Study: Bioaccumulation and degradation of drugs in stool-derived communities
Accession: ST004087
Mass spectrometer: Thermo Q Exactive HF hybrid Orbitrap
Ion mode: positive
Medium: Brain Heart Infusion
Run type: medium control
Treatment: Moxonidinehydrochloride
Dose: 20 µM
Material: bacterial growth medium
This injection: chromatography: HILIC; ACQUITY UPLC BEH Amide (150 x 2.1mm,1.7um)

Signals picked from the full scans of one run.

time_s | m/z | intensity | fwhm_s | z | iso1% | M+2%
173 | 383.2039 | 1.2e6 | 4 | - | - | -
173 | 546.2404 | 1.1e6 | 2 | 1 | 30 | -
173 | 413.7630 | 1.1e6 | 2 | - | - | -
173 | 462.2200 | 1.1e6 | 3 | - | - | -
173 | 476.1618 | 1.0e6 | 2 | - | - | -
173 | 412.2188 | 9.0e5 | 2 | - | - | -
173 | 455.2253 | 8.6e5 | 4 | 1 | 39 | -
173 | 521.2767 | 8.1e5 | 2 | 2 | 44 | -
173 | 363.2010 | 6.9e5 | 2 | - | - | -
173 | 589.2833 | 6.8e5 | 3 | - | - | -
173 | 386.2040 | 6.2e5 | 2 | - | - | -
173 | 764.3654 | 6.2e5 | 2 | - | - | -
173 | 61.5447 | 6.1e5 | 3 | - | - | -
173 | 229.1548 | 5.9e5 | 2 | - | - | -
173 | 224.1395 | 5.8e5 | 2 | - | - | -
173 | 68.5461 | 5.5e5 | 2 | - | - | -
173 | 612.3721 | 5.4e5 | 2 | - | - | -
173 | 608.2966 | 5.3e5 | 2 | - | - | -
173 | 499.2992 | 5.0e5 | 3 | - | - | -
173 | 474.2676 | 4.6e5 | 5 | - | - | -
173 | 295.0961 | 4.4e5 | 2 | - | - | -
173 | 586.2832 | 4.3e5 | 2 | - | - | -
173 | 355.2344 | 3.7e5 | 2 | - | - | -
174 | 679.3531 | 4.0e6 | 2 | 1 | 35 | 7
174 | 338.1825 | 3.7e6 | 2 | 1 | 16 | -
174 | 331.2090 | 3.7e6 | 2 | 1 | 13 | -
174 | 348.1404 | 2.2e6 | 2 | 1 | 9 | -
174 | 180.0867 | 2.2e6 | 3 | - | - | -
174 | 382.6863 | 1.9e6 | 2 | 2 | 51 | -
174 | 275.1553 | 1.8e6 | 2 | - | - | -
174 | 374.2396 | 1.8e6 | 6 | - | - | -
174 | 312.1670 | 1.5e6 | 2 | - | - | -
174 | 472.2902 | 1.3e6 | 4 | - | - | -
174 | 188.1394 | 8.9e5 | 2 | - | - | -
174 | 225.1236 | 8.8e5 | 2 | - | - | -
174 | 504.2491 | 7.5e5 | 2 | - | - | -
174 | 370.1725 | 5.6e5 | 2 | - | - | -
174 | 547.2907 | 5.3e5 | 2 | - | - | -
174 | 257.1609 | 4.9e5 | 2 | - | - | -
174 | 318.6768 | 4.9e5 | 2 | - | - | -
174 | 275.1352 | 4.5e5 | 4 | - | - | -
174 | 548.2936 | 4.5e5 | 2 | - | - | -
174 | 418.1937 | 3.6e5 | 2 | - | - | -
174 | 346.2087 | 3.6e5 | 4 | - | - | -
174 | 205.0820 | 4.1e6 | 4 | 1 | 9 | -
174 | 328.1063 | 3.2e6 | 2 | 1 | 12 | -
174 | 90.0554 | 3.1e6 | 19 | - | - | -
174 | 373.1719 | 3.0e6 | 2 | 1 | 17 | -
174 | 163.0715 | 2.9e6 | 2 | - | - | -
174 | 74.0242 | 2.4e6 | 2 | - | - | -
174 | 201.0871 | 1.8e6 | 2 | - | - | -
174 | 631.2759 | 1.5e6 | 2 | 1 | 32 | -
174 | 405.7112 | 1.1e6 | 2 | 2 | 41 | -
174 | 368.6979 | 1.1e6 | 2 | - | - | -
174 | 545.2557 | 1.0e6 | 2 | - | - | -
174 | 485.7721 | 9.4e5 | 2 | 2 | 39 | -
174 | 522.2666 | 8.9e5 | 3 | - | - | -
174 | 802.4462 | 8.2e5 | 2 | - | - | -
174 | 489.2771 | 7.9e5 | 2 | 2 | 49 | -
174 | 187.0715 | 6.5e5 | 3 | - | - | -
174 | 489.2306 | 6.3e5 | 4 | - | - | -
174 | 406.1820 | 6.2e5 | 2 | - | - | -
174 | 323.1450 | 5.6e5 | 2 | - | - | -
174 | 339.1401 | 4.8e5 | 3 | - | - | -
174 | 729.0300 | 4.6e5 | 2 | - | - | -
174 | 581.8150 | 4.2e5 | 2 | - | - | -
174 | 263.6348 | 4.0e5 | 4 | - | - | -
174 | 240.0971 | 4.0e5 | 3 | - | - | -
174 | 449.1883 | 3.9e5 | 3 | - | - | -
174 | 437.2146 | 3.9e5 | 2 | - | - | -
174 | 621.8190 | 3.8e5 | 2 | - | - | -
174 | 321.6825 | 3.6e5 | 3 | - | - | -
174 | 544.7731 | 3.5e5 | 3 | - | - | -
175 | 310.1763 | 3.8e6 | 2 | 1 | 20 | -
175 | 178.0711 | 3.7e6 | 2 | - | - | -
175 | 646.6619 | 3.2e6 | 2 | 3 | 104 | -
175 | 259.1402 | 3.0e6 | 4 | 1 | 12 | -
175 | 204.0981 | 2.6e6 | 2 | - | - | -
175 | 259.0926 | 1.4e6 | 2 | - | - | -
175 | 561.2516 | 1.2e6 | 3 | 1 | 27 | -
175 | 306.1298 | 8.5e5 | 3 | - | - | -
175 | 208.0817 | 8.5e5 | 2 | - | - | -
175 | 411.1614 | 7.6e5 | 2 | - | - | -
175 | 304.6518 | 6.9e5 | 2 | - | - | -
175 | 523.2251 | 6.3e5 | 2 | - | - | -
175 | 191.0664 | 6.1e5 | 2 | - | - | -
175 | 265.1949 | 5.3e5 | 3 | - | - | -
175 | 302.1350 | 5.1e5 | 2 | - | - | -
175 | 392.1662 | 4.9e5 | 2 | - | - | -
175 | 317.1457 | 4.6e5 | 4 | - | - | -
175 | 229.0821 | 4.6e5 | 2 | - | - | -
175 | 350.1561 | 4.5e5 | 2 | - | - | -
175 | 306.6897 | 4.3e5 | 2 | - | - | -
175 | 388.1829 | 4.2e5 | 2 | - | - | -
175 | 157.1085 | 4.4e6 | 2 | 2 | 15 | -
175 | 235.0926 | 4.3e6 | 2 | - | - | -
175 | 295.1138 | 3.8e6 | 2 | 1 | 12 | -
175 | 324.0594 | 3.3e6 | 2 | - | - | -
175 | 282.1185 | 3.0e6 | 2 | - | - | -
175 | 133.5843 | 2.7e6 | 2 | - | - | -
175 | 192.0867 | 2.0e6 | 2 | - | - | -
175 | 250.0923 | 1.9e6 | 2 | - | - | -
175 | 274.1035 | 1.7e6 | 2 | - | - | -
175 | 220.0817 | 1.6e6 | 2 | - | - | -
175 | 238.0923 | 1.1e6 | 2 | - | - | -
175 | 112.0508 | 1.0e6 | 2 | - | - | -
175 | 408.2095 | 9.7e5 | 2 | - | - | -
175 | 222.0973 | 7.5e5 | 2 | - | - | -
175 | 389.2158 | 6.5e5 | 3 | - | - | -
175 | 700.3270 | 4.1e5 | 3 | - | - | -
175 | 132.0656 | 4.1e5 | 2 | - | - | -
175 | 279.1979 | 3.2e5 | 2 | - | - | -
175 | 305.1455 | 3.3e6 | 2 | - | - | -
175 | 143.1054 | 3.1e6 | 2 | - | - | -
175 | 303.2028 | 3.0e6 | 4 | 1 | 13 | -
175 | 262.1036 | 2.3e6 | 2 | - | - | -
175 | 161.1285 | 1.8e6 | 2 | - | - | -
175 | 646.3235 | 1.4e6 | 2 | - | - | -
175 | 231.0978 | 1.4e6 | 4 | - | - | -
175 | 309.1294 | 1.1e6 | 2 | - | - | -
175 | 313.1746 | 1.1e6 | 2 | - | - | -
175 | 381.7110 | 1.0e6 | 2 | 2 | 38 | -
175 | 292.1030 | 8.8e5 | 2 | - | - | -
175 | 344.2003 | 8.5e5 | 2 | - | - | -
175 | 249.1452 | 8.0e5 | 2 | - | - | -
175 | 253.0855 | 7.8e5 | 2 | - | - | -
175 | 590.2985 | 7.5e5 | 2 | 2 | 58 | -
175 | 378.1510 | 7.0e5 | 2 | - | - | -
175 | 264.1191 | 6.5e5 | 2 | - | - | -
175 | 556.2987 | 6.2e5 | 2 | 2 | 53 | -
175 | 353.1557 | 6.0e5 | 2 | - | - | -
175 | 347.1565 | 5.7e5 | 3 | - | - | -
175 | 389.1669 | 5.5e5 | 2 | - | - | -
175 | 277.6563 | 4.8e5 | 2 | - | - | -
175 | 197.0923 | 4.5e5 | 2 | - | - | -
175 | 546.2881 | 4.5e5 | 3 | - | - | -
175 | 390.9208 | 4.4e5 | 2 | - | - | -
175 | 342.1776 | 3.9e5 | 4 | - | - | -
175 | 222.6447 | 3.7e5 | 2 | - | - | -
175 | 666.6628 | 3.3e5 | 2 | 3 | 123 | -
175 | 762.4146 | 3.3e5 | 2 | - | - | -
176 | 253.1296 | 3.4e6 | 3 | 1 | 11 | -
176 | 136.5896 | 2.4e6 | 2 | - | - | -
176 | 285.2035 | 2.3e6 | 2 | - | - | -
176 | 361.2197 | 1.4e6 | 2 | - | - | -
176 | 152.0567 | 8.1e5 | 2 | - | - | -
176 | 432.2446 | 6.9e5 | 8 | - | - | -
176 | 436.2406 | 6.8e5 | 2 | - | - | -
176 | 435.1724 | 6.8e5 | 2 | - | - | -
176 | 435.2407 | 5.0e5 | 2 | - | - | -
176 | 380.2033 | 5.0e5 | 2 | - | - | -
176 | 334.1802 | 5.0e5 | 2 | - | - | -
176 | 395.2039 | 4.0e5 | 3 | - | - | -
176 | 272.1718 | 4.3e6 | 4 | 1 | 13 | -
176 | 476.1991 | 3.4e6 | 2 | 1 | 21 | -
176 | 234.1085 | 3.4e6 | 4 | 1 | 10 | -
176 | 364.0655 | 3.3e6 | 2 | - | - | -
176 | 157.0744 | 3.0e6 | 2 | - | - | -
176 | 695.6728 | 1.0e6 | 4 | 3 | 104 | -
176 | 221.0769 | 9.9e5 | 2 | - | - | -
176 | 404.2506 | 9.4e5 | 4 | - | - | -
176 | 400.7189 | 9.3e5 | 2 | - | - | -
176 | 408.2343 | 9.2e5 | 5 | - | - | -
176 | 361.2081 | 8.6e5 | 3 | - | - | -
176 | 95.0608 | 8.5e5 | 2 | - | - | -
176 | 93.0451 | 8.1e5 | 2 | - | - | -
176 | 251.1919 | 8.0e5 | 2 | - | - | -
176 | 440.2383 | 6.0e5 | 2 | 2 | 72 | -
176 | 272.1898 | 5.4e5 | 2 | - | - | -
176 | 446.7352 | 5.1e5 | 2 | - | - | -
176 | 533.2937 | 4.8e5 | 2 | - | - | -
176 | 445.2770 | 4.3e5 | 3 | - | - | -
176 | 204.0870 | 3.8e5 | 2 | - | - | -
177 | 446.2610 | 3.3e6 | 2 | 1 | 20 | -
177 | 675.2833 | 1.7e6 | 2 | - | - | -
177 | 261.1194 | 1.4e6 | 2 | - | - | -
177 | 260.1718 | 1.3e6 | 2 | - | - | -
177 | 589.3097 | 1.1e6 | 2 | 2 | 69 | -
177 | 175.7698 | 1.0e6 | 3 | - | - | -
177 | 193.0819 | 9.3e5 | 2 | - | - | -
177 | 83.0608 | 8.5e5 | 3 | - | - | -
177 | 290.2076 | 8.2e5 | 3 | - | - | -
177 | 265.2387 | 5.3e5 | 5 | - | - | -
177 | 232.1656 | 4.9e5 | 2 | - | - | -
177 | 144.1020 | 3.8e5 | 9 | - | - | -
177 | 158.0925 | 3.3e6 | 2 | - | - | -
177 | 457.2771 | 3.2e6 | 2 | - | - | -
177 | 257.1973 | 2.4e6 | 2 | - | - | -
177 | 336.1400 | 2.0e6 | 2 | - | - | -
177 | 675.3310 | 1.7e6 | 2 | 1 | 33 | -
177 | 400.2305 | 1.5e6 | 2 | - | - | -
177 | 252.1343 | 1.5e6 | 2 | - | - | -
177 | 315.2028 | 1.3e6 | 3 | - | - | -
177 | 582.3020 | 1.3e6 | 2 | 2 | 73 | -
177 | 315.7132 | 1.0e6 | 2 | - | - | -
177 | 414.2460 | 9.7e5 | 3 | - | - | -
177 | 388.2308 | 9.3e5 | 4 | - | - | -
177 | 181.1566 | 9.3e5 | 1 | - | - | -
177 | 574.8065 | 7.9e5 | 2 | - | - | -
177 | 517.2738 | 5.1e5 | 6 | - | - | -
177 | 112.0872 | 1.2e6 | 2 | - | - | -
177 | 174.1350 | 1.2e6 | 2 | - | - | -
177 | 322.7083 | 1.2e6 | 3 | - | - | -
177 | 241.1294 | 5.8e5 | 2 | - | - | -
177 | 256.1533 | 4.6e5 | 3 | - | - | -
177 | 597.8080 | 3.9e5 | 4 | - | - | -
177 | 503.2820 | 3.8e5 | 5 | - | - | -
178 | 317.1933 | 2.5e6 | 3 | - | - | -
178 | 372.2242 | 2.3e6 | 3 | - | - | -
178 | 263.0874 | 2.1e6 | 3 | - | - | -
178 | 577.2470 | 1.8e6 | 3 | - | - | -
178 | 360.2243 | 1.8e6 | 3 | - | - | -
178 | 438.7362 | 1.2e6 | 2 | - | - | -
178 | 112.0759 | 9.9e5 | 2 | - | - | -
178 | 258.1870 | 9.6e5 | 3 | - | - | -
178 | 92.1314 | 8.7e5 | 2 | - | - | -
178 | 301.1871 | 7.9e5 | 2 | - | - | -
178 | 113.0712 | 5.3e5 | 4 | - | - | -
178 | 220.0929 | 4.8e5 | 3 | - | - | -
178 | 293.2183 | 3.2e6 | 2 | - | - | -
178 | 138.1366 | 3.1e6 | 2 | - | - | -
178 | 490.2147 | 2.8e6 | 3 | 1 | 22 | -
178 | 70.0656 | 2.0e6 | 4 | - | - | -
178 | 669.3520 | 1.3e6 | 2 | 2 | 66 | -
178 | 302.5218 | 1.2e6 | 3 | - | - | -
178 | 101.1077 | 1.0e6 | 2 | - | - | -
178 | 313.1872 | 9.7e5 | 2 | 2 | 48 | -
178 | 131.0836 | 7.4e5 | 2 | - | - | -
178 | 191.0663 | 7.2e5 | 2 | - | - | -
178 | 102.0917 | 6.3e5 | 3 | - | - | -
178 | 431.2610 | 6.2e5 | 3 | - | - | -
178 | 476.2714 | 5.5e5 | 6 | - | - | -
178 | 329.1934 | 5.4e5 | 4 | - | - | -
179 | 430.2412 | 3.3e6 | 2 | 1 | 20 | -
179 | 396.2369 | 2.9e6 | 2 | 2 | 47 | -
179 | 494.3088 | 2.1e6 | 3 | 1 | 26 | -
179 | 611.3038 | 6.7e5 | 3 | - | - | -
179 | 146.6141 | 6.6e5 | 2 | - | - | -
179 | 475.2881 | 5.3e5 | 3 | - | - | -
179 | 61.5384 | 4.6e5 | 2 | - | - | -
179 | 82.0656 | 4.5e5 | 2 | - | - | -
179 | 416.2501 | 4.2e5 | 2 | - | - | -
179 | 257.2337 | 3.5e6 | 2 | - | - | -
179 | 213.0982 | 2.7e6 | 4 | - | - | -
179 | 247.6581 | 2.7e6 | 3 | - | - | -
179 | 289.1871 | 2.7e6 | 2 | - | - | -
179 | 391.2011 | 1.8e6 | 2 | - | - | -
179 | 257.1791 | 1.1e6 | 3 | - | - | -
179 | 402.2342 | 6.4e5 | 2 | - | - | -
179 | 120.6073 | 6.4e5 | 2 | - | - | -
179 | 390.2349 | 6.2e5 | 3 | - | - | -
179 | 80.0499 | 5.2e5 | 5 | - | - | -
179 | 633.3448 | 5.1e5 | 6 | - | - | -
179 | 434.2604 | 4.4e5 | 3 | - | - | -
179 | 321.1406 | 3.4e6 | 2 | - | - | -
179 | 257.1245 | 2.4e6 | 4 | - | - | -
179 | 391.1460 | 2.3e6 | 2 | - | - | -
179 | 285.1195 | 1.5e6 | 3 | - | - | -
179 | 262.1035 | 1.5e6 | 3 | - | - | -
179 | 260.0531 | 1.1e6 | 2 | - | - | -
179 | 657.3281 | 1.1e6 | 2 | 2 | 74 | -
179 | 447.2566 | 9.1e5 | 4 | - | - | -
179 | 231.6227 | 8.1e5 | 2 | - | - | -
179 | 558.3244 | 8.0e5 | 2 | - | - | -
179 | 477.7514 | 7.5e5 | 2 | - | - | -
179 | 411.2171 | 7.4e5 | 2 | - | - | -
179 | 493.1777 | 7.1e5 | 2 | - | - | -
179 | 249.0718 | 7.1e5 | 2 | - | - | -
179 | 219.1471 | 6.3e5 | 2 | - | - | -
179 | 461.2722 | 5.4e5 | 2 | - | - | -
179 | 213.1346 | 4.9e5 | 3 | - | - | -
179 | 358.2087 | 3.5e5 | 3 | - | - | -
180 | 319.1976 | 2.2e6 | 2 | - | - | -
180 | 662.8232 | 1.5e6 | 3 | 2 | 60 | -
180 | 347.2040 | 1.1e6 | 2 | - | - | -
180 | 416.2258 | 1.1e6 | 2 | - | - | -
180 | 695.3423 | 8.7e5 | 2 | 1 | 45 | -
180 | 534.2521 | 7.7e5 | 2 | - | - | -
180 | 267.1565 | 7.7e5 | 2 | - | - | -
180 | 406.1572 | 6.1e5 | 3 | - | - | -
180 | 64.0327 | 5.6e5 | 2 | - | - | -
180 | 587.2938 | 4.7e5 | 2 | - | - | -
180 | 384.2059 | 4.5e5 | 2 | - | - | -
180 | 184.9856 | 3.8e5 | 3 | - | - | -
180 | 331.1974 | 3.8e5 | 3 | - | - | -
180 | 349.1356 | 3.5e5 | 2 | - | - | -
180 | 127.0868 | 3.4e5 | 3 | - | - | -
180 | 347.1927 | 3.6e6 | 3 | 1 | 12 | -
180 | 222.6558 | 1.6e6 | 4 | - | - | -
180 | 416.2981 | 1.5e6 | 4 | - | - | -
180 | 473.2724 | 1.5e6 | 2 | - | - | -
180 | 375.1990 | 1.5e6 | 3 | - | - | -
180 | 219.1340 | 1.4e6 | 2 | - | - | -
180 | 489.2667 | 1.1e6 | 3 | - | - | -
180 | 221.0769 | 1.1e6 | 3 | - | - | -
180 | 314.1462 | 9.3e5 | 3 | - | - | -
180 | 523.2647 | 8.5e5 | 3 | - | - | -
180 | 662.3181 | 7.9e5 | 2 | - | - | -
180 | 376.1461 | 6.7e5 | 2 | - | - | -
180 | 322.1541 | 6.3e5 | 2 | - | - | -
180 | 418.2294 | 6.2e5 | 4 | - | - | -
180 | 225.6449 | 6.2e5 | 3 | - | - | -
180 | 458.2372 | 4.9e5 | 3 | - | - | -
180 | 439.9240 | 4.0e5 | 2 | - | - | -
180 | 457.7745 | 3.3e5 | 2 | - | - | -
180 | 62.0395 | 3.3e5 | 2 | - | - | -
180 | 461.2472 | 3.3e5 | 3 | - | - | -
180 | 301.2054 | 3.2e5 | 2 | - | - | -
181 | 266.1787 | 3.1e6 | 2 | 2 | 23 | -
181 | 208.6527 | 3.0e6 | 4 | 2 | 22 | -
181 | 251.1666 | 2.3e6 | 3 | - | - | -
181 | 333.1883 | 2.1e6 | 3 | 1 | 12 | -
181 | 319.1614 | 2.0e6 | 2 | - | - | -
181 | 388.2920 | 1.8e6 | 4 | 1 | 18 | -
181 | 318.1297 | 1.6e6 | 3 | - | - | -
181 | 294.1482 | 1.5e6 | 2 | - | - | -
181 | 578.7956 | 9.9e5 | 2 | 2 | 62 | -
181 | 244.1715 | 9.4e5 | 2 | 1 | 29 | -
181 | 230.1681 | 8.0e5 | 2 | 2 | 29 | -
181 | 349.2072 | 5.9e5 | 2 | - | - | -
181 | 323.2001 | 5.9e5 | 2 | - | - | -
181 | 445.3134 | 5.8e5 | 4 | - | - | -
181 | 287.2443 | 5.5e5 | 3 | - | - | -
181 | 226.0824 | 5.5e5 | 6 | - | - | -
181 | 459.3292 | 4.5e5 | 2 | - | - | -
181 | 342.1408 | 3.7e5 | 3 | - | - | -
181 | 340.1981 | 3.7e5 | 7 | - | - | -
181 | 211.6417 | 3.6e5 | 2 | - | - | -
181 | 548.2922 | 3.5e5 | 2 | - | - | -
181 | 270.1198 | 3.2e6 | 3 | 1 | 15 | -
181 | 361.1830 | 2.0e6 | 3 | - | - | -
181 | 338.5129 | 2.0e6 | 3 | 3 | 53 | -
181 | 649.8201 | 1.7e6 | 3 | 2 | 75 | -
181 | 194.6496 | 1.6e6 | 4 | 2 | 27 | -
181 | 467.7410 | 1.6e6 | 2 | 2 | 45 | -
181 | 215.6480 | 1.1e6 | 3 | - | - | -
181 | 346.2086 | 1.1e6 | 4 | - | - | -
181 | 523.7534 | 1.1e6 | 3 | 2 | 54 | -
181 | 163.1078 | 1.0e6 | 3 | - | - | -
181 | 237.1758 | 7.6e5 | 3 | - | - | -
181 | 374.2148 | 7.2e5 | 3 | - | - | -
181 | 405.2100 | 6.9e5 | 2 | - | - | -
181 | 525.3156 | 6.1e5 | 3 | - | - | -
181 | 429.2460 | 5.5e5 | 2 | - | - | -
181 | 256.6447 | 5.0e5 | 3 | - | - | -
181 | 459.2566 | 4.9e5 | 3 | - | - | -
181 | 349.2179 | 4.2e5 | 2 | - | - | -
181 | 434.2376 | 3.5e5 | 2 | - | - | -
181 | 448.2402 | 3.5e5 | 3 | - | - | -
181 | 377.1305 | 4.1e6 | 2 | 1 | 14 | -
181 | 387.7126 | 2.7e6 | 3 | 2 | 40 | -
181 | 277.1507 | 1.4e6 | 2 | - | - | -
181 | 205.1185 | 1.3e6 | 3 | - | - | -
181 | 551.2313 | 1.2e6 | 3 | - | - | -
181 | 377.2030 | 9.5e5 | 3 | 1 | 26 | -
181 | 526.7728 | 8.2e5 | 3 | 2 | 58 | -
181 | 360.1987 | 8.0e5 | 4 | - | - | -
181 | 654.3575 | 7.6e5 | 3 | - | - | -
181 | 473.3448 | 7.2e5 | 3 | - | - | -
181 | 409.7348 | 6.7e5 | 3 | 2 | 55 | -
181 | 279.6773 | 6.4e5 | 3 | - | - | -
181 | 618.3090 | 6.1e5 | 3 | - | - | -
181 | 363.1987 | 6.0e5 | 3 | - | - | -
181 | 244.1238 | 5.6e5 | 3 | - | - | -
181 | 287.6727 | 5.1e5 | 3 | - | - | -
181 | 294.6894 | 5.0e5 | 3 | - | - | -
181 | 803.3777 | 4.9e5 | 2 | - | - | -
181 | 418.2049 | 4.8e5 | 4 | - | - | -
181 | 489.2251 | 4.8e5 | 1 | - | - | -
181 | 287.1773 | 4.7e5 | 3 | - | - | -
181 | 408.2089 | 3.9e5 | 6 | - | - | -
181 | 315.6878 | 3.7e5 | 3 | - | - | -
181 | 304.6798 | 3.4e5 | 3 | - | - | -
181 | 321.2083 | 3.3e5 | 3 | - | - | -
182 | 591.2940 | 3.8e6 | 3 | 2 | 63 | -
182 | 199.1316 | 1.8e6 | 3 | 2 | 21 | -
182 | 325.1477 | 1.5e6 | 2 | 2 | 25 | -
182 | 404.2272 | 1.4e6 | 3 | 2 | 35 | -
182 | 376.2194 | 1.2e6 | 4 | - | - | -
182 | 271.1038 | 1.1e6 | 3 | - | - | -
182 | 332.1930 | 9.5e5 | 3 | - | - | -
182 | 383.2403 | 7.1e5 | 4 | 1 | 29 | -
182 | 414.2168 | 6.7e5 | 4 | 2 | 46 | -
182 | 489.1148 | 6.3e5 | 2 | - | - | -
182 | 307.2053 | 5.2e5 | 2 | - | - | -
182 | 292.1634 | 4.6e5 | 2 | - | - | -
182 | 390.2102 | 4.4e5 | 3 | - | - | -
182 | 487.2420 | 3.7e5 | 2 | - | - | -
182 | 369.7349 | 3.6e5 | 2 | - | - | -
182 | 280.6727 | 3.5e5 | 3 | - | - | -
182 | 434.2240 | 3.4e5 | 3 | - | - | -
182 | 542.7734 | 3.4e5 | 3 | - | - | -
182 | 371.1674 | 3.3e5 | 3 | - | - | -
182 | 289.1620 | 3.6e6 | 3 | 1 | 12 | 26
182 | 290.1460 | 3.4e6 | 2 | - | - | -
182 | 201.6448 | 1.7e6 | 3 | 2 | 16 | -
182 | 374.2764 | 1.4e6 | 2 | 1 | 13 | -
182 | 335.1927 | 1.3e6 | 2 | - | - | -
182 | 295.1502 | 1.2e6 | 3 | - | - | -
182 | 187.6418 | 1.0e6 | 3 | - | - | -
